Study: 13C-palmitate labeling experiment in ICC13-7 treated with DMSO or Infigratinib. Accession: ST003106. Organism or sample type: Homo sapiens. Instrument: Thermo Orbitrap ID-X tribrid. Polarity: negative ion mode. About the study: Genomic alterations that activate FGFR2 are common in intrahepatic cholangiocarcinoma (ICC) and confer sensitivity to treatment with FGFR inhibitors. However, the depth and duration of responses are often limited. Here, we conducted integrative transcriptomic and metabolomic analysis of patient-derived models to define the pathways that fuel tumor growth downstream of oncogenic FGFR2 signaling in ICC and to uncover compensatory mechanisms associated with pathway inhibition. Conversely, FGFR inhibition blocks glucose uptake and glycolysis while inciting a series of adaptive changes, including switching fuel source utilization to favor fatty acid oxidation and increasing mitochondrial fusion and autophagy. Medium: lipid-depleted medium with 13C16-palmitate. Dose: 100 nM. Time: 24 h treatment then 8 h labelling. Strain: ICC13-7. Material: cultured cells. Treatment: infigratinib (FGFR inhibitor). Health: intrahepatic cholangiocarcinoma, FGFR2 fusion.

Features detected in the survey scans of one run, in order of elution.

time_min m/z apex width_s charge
28.74 144.975 1.4e5 5 -
28.77 90.971 6.2e5 8 -
28.77 76.970 5.7e5 14 -
28.78 175.043 2.9e5 5 -
28.78 116.929 9.8e4 5 -
28.83 144.975 1.4e5 8 -
28.86 94.981 1.5e6 11 1
28.87 175.043 7.2e5 8 1
28.87 156.943 1.7e5 16 -
28.87 144.975 1.4e5 5 -
28.87 172.958 1.1e5 19 -
28.90 94.981 1.6e6 11 -
28.90 233.166 1.1e5 229 -
28.92 194.906 1.9e5 22 -
28.92 144.975 1.4e5 11 -
28.92 116.928 1.0e5 11 -
28.95 175.043 7.3e5 5 1
28.95 90.971 6.5e5 14 -
28.95 100.986 6.0e5 5 -
28.95 76.970 5.8e5 8 -
28.95 116.929 2.4e5 8 -
28.95 105.000 1.7e5 5 -
28.96 175.043 3.0e5 5 1
28.96 100.986 2.0e5 7 -
28.96 144.975 1.5e5 11 -
29.00 94.981 1.6e6 8 -
29.00 212.075 7.7e5 22 1
29.00 175.043 6.9e5 8 1
29.00 172.958 1.2e5 13 -
29.01 175.043 3.0e5 9 1
29.01 144.975 1.4e5 11 -
29.04 105.000 1.7e5 8 -
29.06 100.986 5.8e5 5 -
29.06 116.929 2.3e5 8 -
29.06 144.975 1.4e5 5 -
29.10 175.043 7.6e5 11 1
29.13 76.970 5.9e5 11 -
29.13 100.986 5.8e5 8 1
29.15 194.906 1.8e5 16 -
29.15 156.943 1.8e5 16 -
29.18 94.981 1.6e6 16 -
29.18 90.971 6.7e5 14 -
29.18 100.986 5.8e5 6 1
29.18 116.929 2.5e5 8 -
29.18 105.000 1.6e5 25 -
29.18 144.975 1.1e5 8 -
29.19 100.986 2.0e5 5 1
29.19 144.975 1.4e5 8 -
29.19 172.958 1.1e5 8 -
29.22 194.906 1.8e5 14 -
29.24 175.043 7.0e5 8 1
29.24 100.986 5.8e5 5 -
29.24 144.975 1.3e5 5 -
29.27 94.981 1.6e6 9 1
29.27 90.971 6.8e5 19 -
29.27 76.970 5.5e5 11 -
29.27 156.943 1.8e5 8 -
29.28 175.043 3.1e5 6 1
29.28 116.929 2.3e5 6 -
29.28 100.986 2.0e5 6 -
29.32 202.079 1.9e5 6 -
29.36 94.981 1.5e6 9 1
29.36 100.986 6.3e5 11 -
29.36 172.958 1.0e5 6 -
29.38 100.986 1.9e5 11 -
29.38 194.906 1.1e5 11 -
29.41 116.929 2.1e5 8 -
29.42 175.043 7.4e5 11 1
29.42 156.943 1.9e5 17 -
29.42 144.975 1.4e5 8 -
29.42 172.958 1.2e5 17 -
29.42 166.957 9.3e4 16 -
29.45 94.981 1.6e6 11 1
29.47 175.043 3.1e5 4 1
29.47 194.906 1.1e5 11 -
29.50 105.000 1.6e5 8 -
29.51 175.043 7.4e5 5 -
29.51 100.986 5.6e5 8 -
29.51 116.929 2.4e5 11 -
29.51 194.906 1.9e5 14 -
29.51 144.975 1.3e5 5 1
29.55 94.981 1.5e6 11 -
29.55 90.971 7.0e5 19 -
29.55 76.970 5.9e5 11 -
29.55 78.959 9.3e4 11 -
29.56 144.975 1.4e5 11 1
29.59 175.043 7.0e5 8 1
29.60 100.986 5.3e5 5 -
29.60 175.043 3.2e5 6 1
29.60 144.975 1.3e5 11 -
29.60 194.906 1.1e5 11 -
29.60 172.958 9.8e4 14 -
29.64 94.981 1.5e6 11 -
29.64 116.929 2.3e5 8 -
29.68 90.971 7.2e5 8 -
29.68 100.986 5.7e5 8 -
29.70 175.043 7.7e5 8 1
29.70 194.906 1.9e5 11 -
29.70 144.975 1.3e5 5 -
29.73 94.981 1.5e6 11 -
